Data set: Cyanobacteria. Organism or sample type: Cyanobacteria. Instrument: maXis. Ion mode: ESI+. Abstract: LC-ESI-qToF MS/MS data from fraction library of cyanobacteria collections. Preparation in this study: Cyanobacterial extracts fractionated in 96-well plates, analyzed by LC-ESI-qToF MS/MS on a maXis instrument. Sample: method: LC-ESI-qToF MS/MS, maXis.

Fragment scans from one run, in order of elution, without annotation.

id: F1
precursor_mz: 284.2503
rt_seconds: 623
mass_to_charge: [76.9946,92.8935,111.1175,166.1776,222.1282,235.2110,245.8799,266.3015,282.1874,282.2843]
abundance: [79,100,85,71,90,89,89,100,71,67]

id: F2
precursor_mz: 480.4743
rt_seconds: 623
mass_to_charge: [147.9955,170.0116,217.1237,223.1556,228.2693,255.1236,255.2794,256.3020,257.3024,269.1114,282.8497,296.8339,308.1615,320.8622,354.1609,366.2424,399.3006,438.2331,445.2807,463.3789,478.3842,478.4837]
abundance: [43,42,32,51,75,44,41,100,35,36,34,33,42,38,37,47,38,34,38,36,39,56]

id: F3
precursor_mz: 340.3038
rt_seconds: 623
mass_to_charge: [98.1049,100.0779,116.1119,125.1301,128.1128,135.0086,135.1164,139.1173,142.1640,163.1491,174.9378,198.1887,212.2080,236.2498,290.7252,301.0797,301.1454,303.3076,321.3207,322.3182,331.2212,338.3443]
abundance: [18,21,26,18,18,25,19,31,26,19,20,25,20,27,23,20,23,24,29,45,25,100]

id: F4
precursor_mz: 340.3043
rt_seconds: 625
mass_to_charge: [95.0815,107.0848,123.1196,153.1283,162.0102,226.2113,227.2204,240.2406,247.2429,251.2359,254.2446,270.1447,296.3377,303.3187,321.3205,322.3175,338.1060,338.3416]
abundance: [12,14,13,14,16,10,11,16,13,12,12,12,13,13,10,11,11,100]

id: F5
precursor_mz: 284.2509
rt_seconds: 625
mass_to_charge: [115.9599,139.1106,153.0544,157.0363,187.0833,198.1856,201.0449,202.8746,259.0648,268.3031,282.1747]
abundance: [73,79,81,96,75,73,67,100,67,94,71]

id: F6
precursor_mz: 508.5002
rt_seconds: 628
mass_to_charge: [158.9597,226.9522,232.0812,255.0508,261.1345,270.3209,282.3247,284.3361,284.8448,288.9232,371.1589,374.8925,375.4128,392.3315,401.3077,439.1616,441.3050,464.3222,480.7641,505.5539,506.3690,506.5555]
abundance: [77,100,82,83,83,60,88,58,65,62,65,58,70,73,73,67,65,60,72,65,68,57]

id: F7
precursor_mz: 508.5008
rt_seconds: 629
mass_to_charge: [151.1492,158.9591,166.0746,193.1519,226.9498,240.2299,245.8762,256.3067,257.2635,306.8846,308.8878,365.2711,371.1665,424.7321,443.4003,449.3368,449.3663,469.7867,483.9223,506.2817,506.3354,506.4615]
abundance: [40,46,51,39,38,51,44,72,42,72,42,41,100,45,44,56,50,38,39,45,39,39]

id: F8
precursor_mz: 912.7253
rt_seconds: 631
mass_to_charge: [107.1399,158.9642,226.9490,279.1996,314.3433,363.9299,388.3570,442.2907,494.5630,495.5679,496.5747,522.5955,554.4210,581.8155,610.7260,731.8859,778.7614,897.7424,908.6429,909.4188,909.6382,909.6769]
abundance: [7,13,30,7,7,8,6,7,100,33,7,9,6,6,6,9,7,8,6,7,11,23]

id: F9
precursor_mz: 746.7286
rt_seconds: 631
mass_to_charge: [158.9683,165.1221,186.1340,200.9508,226.9507,383.2600,391.0401,405.2507,492.1256,494.5604,495.5625,507.1420,612.8918,654.3367,676.4395,693.3489,709.3775,709.4688,710.3822,711.3715,743.0669,744.8271]
abundance: [6,3,4,5,12,3,3,3,3,7,4,4,3,4,3,4,100,5,25,10,3,3]

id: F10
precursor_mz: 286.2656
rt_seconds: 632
mass_to_charge: [90.9892,97.0983,117.0659,135.0563,144.1019,160.0729,173.1552,192.8676,216.9184,218.9173,226.7670,233.9004,243.1323,249.9280,261.8969,263.7422,268.2926,278.1238,284.1429,284.2949,284.3358]
abundance: [4,5,5,5,5,3,4,5,6,3,4,4,4,5,5,5,3,4,4,100,9]

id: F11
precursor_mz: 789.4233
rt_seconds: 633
mass_to_charge: [158.9716,226.9517,241.1103,285.1319,301.1322,318.1763,329.1578,343.2203,362.9319,385.2261,387.2454,413.2435,431.2703,439.5020,447.9012,475.3008,495.5739,498.9030,547.3206,575.3552,647.4113,673.4205]
abundance: [59,100,36,44,53,41,71,64,37,45,37,74,37,41,40,41,37,41,100,37,39,43]

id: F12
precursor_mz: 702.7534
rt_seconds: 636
mass_to_charge: [158.9651,162.0480,226.9518,278.0843,288.1761,362.9305,391.2736,430.9131,431.9124,463.1996,491.8800,494.5683,495.5692,498.9034,566.8954,570.7727,574.3773,599.3963,681.5649,699.4999,700.3380,700.7371]
abundance: [26,8,100,11,8,15,8,81,11,9,9,18,12,29,20,9,9,8,8,13,8,8]

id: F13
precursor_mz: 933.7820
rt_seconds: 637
mass_to_charge: [216.9246,226.9568,241.0396,279.1971,319.9863,320.8632,362.9256,388.8499,430.9133,457.3649,480.5635,494.5658,495.5736,496.5746,524.6259,592.8080,624.8392,634.8624,644.3644,660.8080,796.7764,857.2969]
abundance: [12,33,8,8,9,16,12,12,12,12,8,100,34,14,9,9,8,13,9,10,10,8]

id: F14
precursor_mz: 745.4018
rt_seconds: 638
mass_to_charge: [158.9675,197.0793,199.9911,200.9559,219.1670,225.9863,226.9530,235.8622,299.1467,301.2084,362.9388,421.2474,488.8492,493.2943,494.5699,517.3096,592.7946,608.8759,640.9453,709.3812,709.4612,710.3802]
abundance: [10,10,10,10,10,9,18,9,9,10,12,11,9,10,15,15,9,13,10,100,12,15]

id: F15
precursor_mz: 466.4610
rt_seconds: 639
mass_to_charge: [157.0366,158.9662,177.0954,182.0779,183.0850,184.8856,192.1119,226.9557,242.0051,242.9254,307.1923,320.8599,325.1911,329.0746,332.8215,352.7967,430.4586,463.1836,463.2924,463.8220,464.3517,464.5200]
abundance: [37,35,35,100,43,31,39,55,32,34,34,38,43,32,33,41,31,31,34,37,88,79]

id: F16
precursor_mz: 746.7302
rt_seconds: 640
mass_to_charge: [158.9639,169.0509,200.9577,214.1613,216.0350,226.9523,269.9782,298.9267,388.8536,492.4287,494.5655,540.8820,615.2180,615.3838,653.3243,672.5002,709.3792,710.3837,711.3768,714.4342,718.8132,744.8345]
abundance: [10,5,5,6,5,12,6,5,5,5,19,5,5,14,8,5,100,19,18,8,5,10]

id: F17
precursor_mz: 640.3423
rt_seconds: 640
mass_to_charge: [128.1513,134.0685,173.1524,216.9276,226.9512,243.1886,265.1536,271.1167,336.9212,365.9308,427.2361,430.9124,472.8929,485.7164,488.8309,495.2800,543.9954,566.9238,576.8842,610.3350,637.4376,637.9760]
abundance: [55,48,48,54,77,49,53,65,51,48,53,100,50,54,60,66,52,51,49,66,57,71]

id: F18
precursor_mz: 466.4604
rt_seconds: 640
mass_to_charge: [127.1441,128.9523,136.0714,137.0760,158.9648,183.0822,191.1225,226.9563,243.3003,249.1827,265.9563,270.2393,298.2727,385.2431,429.2488,430.9078,449.3640,463.2726,463.3582,463.7858,464.3631,464.5191]
abundance: [38,38,38,46,42,43,48,39,39,43,39,38,41,56,55,40,51,40,47,46,81,100]

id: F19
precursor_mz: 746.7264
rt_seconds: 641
mass_to_charge: [167.0333,226.9509,310.0968,362.9201,441.3638,472.8950,482.2928,494.5537,498.9405,542.9284,615.3928,616.3915,617.3937,650.8214,693.3398,709.3801,710.3878,711.3738,711.4212,743.8223,744.3233,744.8240]
abundance: [7,15,7,10,7,9,7,9,7,6,27,10,10,7,9,100,25,23,9,9,8,11]

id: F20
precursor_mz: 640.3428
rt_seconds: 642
mass_to_charge: [121.0897,158.9609,226.9519,240.9066,242.9339,280.8486,283.2577,320.8802,331.2358,362.9217,419.2148,477.4839,498.9157,507.1332,507.3449,525.8979,534.9357,576.3912,597.2881,629.6382,637.5323,638.4723]
abundance: [55,100,67,47,84,53,73,47,62,48,49,54,64,50,47,54,49,47,49,66,52,56]

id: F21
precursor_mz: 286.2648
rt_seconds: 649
mass_to_charge: [153.0324,194.8715,215.8272,216.9279,217.1243,284.2803,284.3277]
abundance: [96,70,70,83,94,77,100]

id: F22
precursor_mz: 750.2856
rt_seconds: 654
mass_to_charge: [158.9705,216.1462,226.9507,330.2490,330.9364,430.9088,447.9026,575.3380,614.5125,679.4311,693.3474,695.3437,702.8629,709.0670,709.3813,710.3838,711.3808,712.3821,746.8407,747.8467,747.9407,748.0106]
abundance: [7,6,24,5,6,8,7,5,6,6,16,10,6,8,100,60,54,28,14,15,8,6]

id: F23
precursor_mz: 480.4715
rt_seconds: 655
mass_to_charge: [181.0787,229.2350,229.2682,237.1203,242.2851,243.2917,254.2895,256.2718,269.3183,284.2918,299.2985,310.8481,329.2409,336.2102,364.8895,366.3964,368.3798,371.1671,380.4433,405.8825,441.2964,462.5160]
abundance: [57,64,53,55,72,100,58,87,45,47,51,50,47,60,44,44,60,51,44,60,63,44]

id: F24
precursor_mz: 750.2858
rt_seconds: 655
mass_to_charge: [226.9524,273.0837,433.1467,471.2878,479.3357,479.8804,494.5723,495.5629,637.2886,683.7716,693.3555,707.1079,709.2184,709.3785,710.3840,711.3818,712.2927,712.3805,713.3948,746.8489,747.4721,747.8463]
abundance: [11,5,5,5,5,5,7,5,5,5,6,5,5,100,55,24,5,16,5,12,5,12]

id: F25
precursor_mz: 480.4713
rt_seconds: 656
mass_to_charge: [139.1485,158.9625,220.0284,226.9476,228.2366,228.2719,254.2863,256.2665,257.2664,277.9260,284.2933,298.3181,385.2207,399.0678,413.0785,437.3523,441.0348,462.8627,468.6519,472.2906,478.4473,478.5356]
abundance: [51,62,52,45,83,61,46,100,63,49,57,50,48,52,46,46,48,62,49,60,45,51]

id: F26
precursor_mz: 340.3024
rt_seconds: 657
mass_to_charge: [157.1414,172.1727,250.7919,292.7863,296.2732,322.2660,338.3431]
abundance: [67,48,67,48,52,46,100]

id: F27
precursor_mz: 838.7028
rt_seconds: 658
mass_to_charge: [158.9617,196.0374,226.9521,227.9543,228.9700,233.0835,294.9433,362.9286,371.1656,425.0590,430.9120,498.9000,566.8998,568.8872,585.4826,599.4761,634.8771,702.8672,703.8595,770.7845,770.8654,791.4011]
abundance: [11,7,100,15,10,7,12,18,9,7,35,25,30,9,7,8,20,25,11,13,10,8]

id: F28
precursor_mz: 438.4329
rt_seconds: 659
mass_to_charge: [64.0597,142.9366,182.0793,186.2256,214.2513,243.2881,337.9194,344.9462,350.7589,370.1650,371.1631,372.1688,421.9500,434.7378,436.2993,436.3616]
abundance: [16,17,20,15,20,23,18,18,15,22,100,18,20,23,20,22]

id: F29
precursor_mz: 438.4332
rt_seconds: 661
mass_to_charge: [214.2515,230.9103,242.2887,262.0463,281.8444,296.2355,311.9296,317.2132,321.8732,327.0420,336.2796,350.8671,359.8249,361.0603,365.3154,365.3839,369.1785,371.1666,372.1708,414.0255,431.5082,436.3416]
abundance: [31,36,32,32,35,41,35,42,33,33,35,33,43,43,38,41,36,100,45,32,33,38]

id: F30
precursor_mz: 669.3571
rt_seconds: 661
mass_to_charge: [98.9765,158.9637,226.9512,233.0501,252.0035,284.2784,311.3013,347.1977,362.9283,371.1695,382.2270,391.2512,430.9141,460.1439,498.8950,567.8971,601.9930,640.4500,666.5494,667.3815,667.4989,667.7130]
abundance: [16,30,100,15,16,18,21,17,16,18,16,19,37,15,32,15,14,15,16,15,42,16]

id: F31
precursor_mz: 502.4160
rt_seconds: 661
mass_to_charge: [124.1465,164.0509,177.0876,226.9498,227.9533,264.1378,268.9657,270.0667,294.9320,318.2028,319.1869,320.8638,359.2212,388.8484,389.8555,401.3370,403.3807,404.8689,430.9297,463.1342,464.3453,500.5180]
abundance: [36,50,38,90,34,39,41,38,38,38,33,60,38,62,34,44,34,43,37,35,32,100]

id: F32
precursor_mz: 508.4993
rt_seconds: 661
mass_to_charge: [128.1449,158.9667,174.1498,184.8912,186.8881,210.1874,226.9505,251.2018,281.1867,310.3290,310.7568,373.2542,388.2928,396.4128,404.3565,441.1602,469.3659,487.8384,492.5306,499.2486,505.2514,506.5708]
abundance: [42,50,42,41,40,42,70,45,38,49,43,39,40,41,40,45,66,53,45,47,40,100]

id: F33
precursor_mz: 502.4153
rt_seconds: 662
mass_to_charge: [116.0034,158.9658,159.9734,164.9217,184.8873,226.9541,227.9520,242.1577,266.1477,301.1752,304.8818,320.8672,321.8684,355.9259,362.9284,388.8518,437.1643,466.3342,467.4006,469.3558,498.3168,500.5179]
abundance: [17,47,20,21,43,100,32,19,20,17,20,66,24,18,25,31,21,23,17,19,17,75]

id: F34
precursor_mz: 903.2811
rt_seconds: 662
mass_to_charge: [158.9625,226.9540,227.9557,294.9406,297.1653,340.9311,362.9296,411.1568,430.9130,466.2096,494.5661,496.9584,498.9005,515.2340,575.2731,634.8823,702.8589,770.8585,834.5737,838.8311,900.4600,901.6221]
abundance: [16,100,10,19,11,11,30,11,20,10,18,10,23,11,15,18,11,19,10,14,11,11]

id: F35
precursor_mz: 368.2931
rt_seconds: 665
mass_to_charge: [111.0375,122.1061,137.0600,163.1218,203.8000,221.8830,251.1638,252.8813,276.9944,282.3154,283.3201,284.3155,302.2077,308.3375,309.3344,324.3250,326.3437,327.3456,350.2857,352.3670,366.1563,366.3891]
abundance: [5,6,5,5,6,6,5,7,6,91,34,5,5,9,9,5,100,21,6,7,5,8]

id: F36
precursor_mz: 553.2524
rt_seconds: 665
mass_to_charge: [184.8911,216.9290,226.9522,254.2811,273.1494,305.1727,310.3429,320.8745,362.9381,367.0098,367.2424,385.1425,441.2135,442.2299,486.7751,497.2788,498.2805,499.2902,550.6217,551.3374,551.3818,551.6328]
abundance: [4,4,4,4,5,4,3,5,4,3,5,3,18,8,3,100,45,10,13,4,6,7]

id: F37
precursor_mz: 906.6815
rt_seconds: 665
mass_to_charge: [158.9642,159.9704,226.9504,288.9274,294.9383,327.0959,362.9263,430.9164,494.5651,498.9135,566.8931,627.2309,634.8853,661.3129,702.8682,703.8439,743.5380,770.8445,903.4605,903.5438,904.4203,904.5664]
abundance: [22,9,100,10,17,9,35,55,17,15,18,10,19,9,22,9,9,23,11,10,13,9]

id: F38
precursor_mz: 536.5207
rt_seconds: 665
mass_to_charge: [200.8591,226.9526,256.2620,267.9679,275.2319,280.3029,284.2956,285.3429,291.9389,332.3280,332.9777,336.8124,336.9256,479.1133,494.5331,519.4576,520.5912,533.3279,533.4796,533.8325,534.3531,534.4636]
abundance: [71,100,69,60,72,62,72,72,84,62,72,76,63,62,62,76,82,62,66,63,65,62]

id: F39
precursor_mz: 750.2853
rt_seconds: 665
mass_to_charge: [51.9138,158.9632,226.9560,241.2195,277.1766,284.0033,430.9218,447.9005,469.3068,494.5592,564.6625,566.8901,675.3778,694.3703,709.3810,710.3770,711.3811,712.3707,717.4055,746.8488,747.5386,747.8539]
abundance: [9,9,20,7,8,7,7,7,7,12,7,7,8,7,100,21,26,11,8,14,7,21]

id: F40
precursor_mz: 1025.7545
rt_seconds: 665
mass_to_charge: [158.9677,226.9522,242.9266,244.9301,277.1004,301.7443,363.9245,409.7725,420.8721,430.9152,446.9006,455.3705,494.5058,494.5636,495.5690,496.5756,653.7606,719.8541,906.8181,941.8322,960.2798,975.6837]
abundance: [5,21,8,4,5,4,7,5,4,5,4,6,5,100,33,9,4,6,4,5,5,5]

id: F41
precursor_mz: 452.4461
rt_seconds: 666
mass_to_charge: [137.0738,147.0821,148.0469,158.9674,190.9851,214.2542,228.9544,229.2677,242.2834,252.8796,256.3144,318.9089,337.8608,358.8886,385.1739,385.2394,386.2321,393.0197,393.1972,411.0901,413.2697,450.3223]
abundance: [47,41,45,44,41,43,40,37,38,38,55,43,35,36,100,44,39,39,38,44,38,38]

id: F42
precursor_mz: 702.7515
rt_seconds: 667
mass_to_charge: [137.0551,158.9649,221.1540,226.8815,226.9518,263.1227,352.8073,362.9286,363.9252,430.9134,431.9149,466.5381,494.5757,498.9030,531.8022,566.8976,634.8832,668.2998,669.5453,669.9661,670.0192,670.4540]
abundance: [8,49,10,9,100,8,9,38,8,62,13,8,8,26,9,33,16,10,9,20,9,12]

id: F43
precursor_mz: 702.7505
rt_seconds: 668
mass_to_charge: [124.8811,158.9634,226.9520,226.9905,294.9374,322.2934,360.3372,362.9271,420.8830,424.4218,430.9128,431.9188,495.5670,498.8981,499.9032,505.3300,566.8871,634.8674,669.4586,669.9799,699.0071,699.4972]
abundance: [8,18,68,6,7,8,6,16,7,6,100,12,9,23,14,6,27,9,20,10,6,8]

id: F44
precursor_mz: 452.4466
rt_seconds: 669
mass_to_charge: [181.0795,188.9777,226.9527,228.2694,242.2906,249.1621,261.0176,288.2244,292.2723,338.8498,361.0830,362.9269,371.1618,381.2931,383.1612,385.1772,405.3295,413.2625,424.3864,450.2515,450.4680,450.7372]
abundance: [60,58,57,100,72,58,58,63,76,64,82,88,67,63,56,88,71,68,56,69,75,67]

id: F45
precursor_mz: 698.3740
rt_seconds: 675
mass_to_charge: [136.1114,158.9669,174.9388,183.8538,190.1424,216.9226,226.9534,240.9696,362.9303,400.2499,430.9154,430.9881,431.9191,488.8813,493.1233,494.5706,498.8994,566.8880,628.2891,634.8704,695.4600,696.4444]
abundance: [11,19,12,13,12,18,100,10,35,12,21,10,18,10,10,12,15,22,12,12,11,10]

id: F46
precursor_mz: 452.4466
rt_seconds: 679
mass_to_charge: [94.0710,121.9671,125.1367,153.1623,181.0812,182.0814,226.9503,247.1514,252.8726,257.3022,258.3151,294.9457,354.8164,371.1611,377.8568,385.1954,394.6852,412.8419,416.2940,435.4462,450.3491,450.7369]
abundance: [55,55,71,63,53,53,100,57,63,61,66,65,58,75,54,57,61,72,55,55,82,71]

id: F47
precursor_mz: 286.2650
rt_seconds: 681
mass_to_charge: [150.9787,188.9062,203.9787,220.8700,220.9499,267.2708,268.2952,270.1446,273.7906,274.9608,284.2175,284.2932,284.3317]
abundance: [43,42,50,46,33,32,73,37,34,36,35,100,33]

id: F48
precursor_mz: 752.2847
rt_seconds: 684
mass_to_charge: [133.0986,216.9228,226.9524,242.9354,285.1588,324.8870,430.9070,445.1408,577.8672,591.4990,598.2990,685.4307,686.4895,709.3797,709.5423,710.3865,711.3794,712.3843,712.8914,713.3891,748.8501,750.4987]
abundance: [9,10,12,11,11,10,12,10,10,11,12,10,11,100,13,42,54,19,10,14,13,12]

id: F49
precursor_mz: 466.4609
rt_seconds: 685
mass_to_charge: [158.9654,214.2578,216.9167,219.0616,226.9511,228.9612,242.2502,242.2834,243.2876,257.7126,283.3234,329.1799,382.3519,393.2459,422.9697,447.3305,450.3534,463.2787,463.3629,463.7928,464.5088]
abundance: [72,42,40,43,100,43,46,59,52,49,43,56,41,44,53,47,42,40,39,50,76]

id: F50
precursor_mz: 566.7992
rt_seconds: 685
mass_to_charge: [73.9404,139.0336,158.9658,221.1182,226.9526,230.9272,240.2689,282.3141,294.9420,294.9802,356.6728,362.9264,363.9351,430.9136,431.9068,478.5306,498.5025,523.2207,533.1909,562.7452,564.3655,564.6053]
abundance: [8,8,50,9,100,10,10,14,11,8,10,89,14,47,18,8,8,8,9,8,13,9]

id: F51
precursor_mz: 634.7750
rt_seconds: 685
mass_to_charge: [158.9645,219.1764,224.0436,226.9530,227.9518,252.0607,263.0784,294.9359,362.9253,362.9804,371.1546,420.8932,425.9733,430.9171,431.9057,463.9000,498.8989,554.8751,572.9833,631.4469,631.9155,632.4295]
abundance: [62,9,8,100,10,9,9,14,73,11,8,9,8,57,9,9,18,8,8,10,8,13]

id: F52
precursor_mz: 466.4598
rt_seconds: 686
mass_to_charge: [158.9597,177.0903,178.1326,184.9183,214.2169,226.9537,228.2269,264.9374,265.9652,270.2761,298.3423,318.1355,326.9449,333.8973,358.3318,365.2623,385.1818,388.3596,418.9070,463.5036,463.7796,464.5162]
abundance: [51,54,64,71,53,92,49,57,59,59,49,55,48,48,55,55,100,59,51,51,52,53]

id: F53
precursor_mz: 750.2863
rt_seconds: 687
mass_to_charge: [158.9636,204.9809,226.9547,237.0683,494.5246,494.5721,583.8709,651.4378,653.2879,658.4403,685.4433,693.3499,703.8787,709.3789,710.3844,711.3781,711.4912,712.3806,744.5591,746.4077,746.8450,747.8489]
abundance: [6,6,27,6,7,13,9,7,6,7,6,9,7,100,58,45,7,12,8,7,26,19]

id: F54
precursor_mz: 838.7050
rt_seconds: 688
mass_to_charge: [158.9649,161.2059,226.9528,227.9549,324.9828,362.9298,363.8672,430.9159,431.9199,494.5657,498.8987,502.3296,522.5880,524.8594,566.8846,567.8889,605.6401,634.8773,698.4465,702.8550,770.8425,835.5017]
abundance: [12,9,100,10,7,19,7,13,7,8,8,6,8,7,16,12,10,11,6,18,17,7]

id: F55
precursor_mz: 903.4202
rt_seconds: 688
mass_to_charge: [158.9626,193.0811,219.0964,226.9507,362.9243,431.0655,447.8936,492.2518,495.5687,498.8913,566.8844,575.2550,634.8686,635.8594,636.2786,661.2888,662.3041,702.8687,703.8551,770.8469,838.8463,899.6818]
abundance: [53,11,9,100,17,11,9,16,19,22,22,15,17,15,9,9,11,13,13,15,14,13]

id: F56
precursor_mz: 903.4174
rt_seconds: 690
mass_to_charge: [70.0252,158.9621,187.0892,216.9192,226.9527,294.9401,362.9279,363.9270,364.9328,430.9165,449.2340,460.2245,498.9077,499.9108,520.2468,566.8953,576.2637,634.8765,661.3063,702.8610,770.8528,901.6254]
abundance: [9,10,10,8,100,9,29,9,9,14,9,8,15,12,17,9,11,16,11,30,21,10]

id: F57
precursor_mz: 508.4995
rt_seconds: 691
mass_to_charge: [158.9626,226.9508,229.7867,256.2673,256.2997,270.9799,284.3387,321.2557,325.1768,341.1614,371.1644,372.1559,393.3163,405.8904,439.1615,441.1559,464.5081,466.5000,467.5369,499.3507,506.5696,506.6970]
abundance: [29,22,23,27,33,22,22,23,23,31,24,31,28,27,45,26,28,43,23,27,100,26]

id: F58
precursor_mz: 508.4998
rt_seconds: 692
mass_to_charge: [151.0768,158.9676,200.9521,216.9222,226.9524,240.2715,242.2838,256.2645,256.2982,269.8344,306.8854,318.7921,361.2794,424.4886,464.5122,466.4992,469.3239,499.5239,505.3271,505.5329,506.5604,508.4947]
abundance: [22,28,23,22,33,23,24,24,28,30,24,23,33,24,24,34,28,23,26,23,100,24]

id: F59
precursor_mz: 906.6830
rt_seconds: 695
mass_to_charge: [158.9642,226.9517,265.9618,294.9413,311.2972,362.9266,430.9157,431.9108,494.5612,498.9000,499.9089,566.8855,576.2568,634.8739,635.8832,661.3145,682.9287,702.8640,770.8522,864.4694,903.5718,904.5647]
abundance: [16,100,7,12,9,26,15,11,7,28,8,7,6,33,11,7,8,32,40,6,18,12]

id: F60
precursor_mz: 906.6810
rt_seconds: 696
mass_to_charge: [158.9619,226.9514,227.9541,294.9366,362.9258,430.9145,494.5619,498.9033,499.8928,566.8897,575.2789,576.2728,579.5120,634.8782,635.8799,702.8586,752.8724,770.8486,771.8455,838.8348,903.5632,904.5552]
abundance: [21,100,9,13,21,26,12,29,12,18,13,11,8,41,11,36,8,19,9,24,16,19]
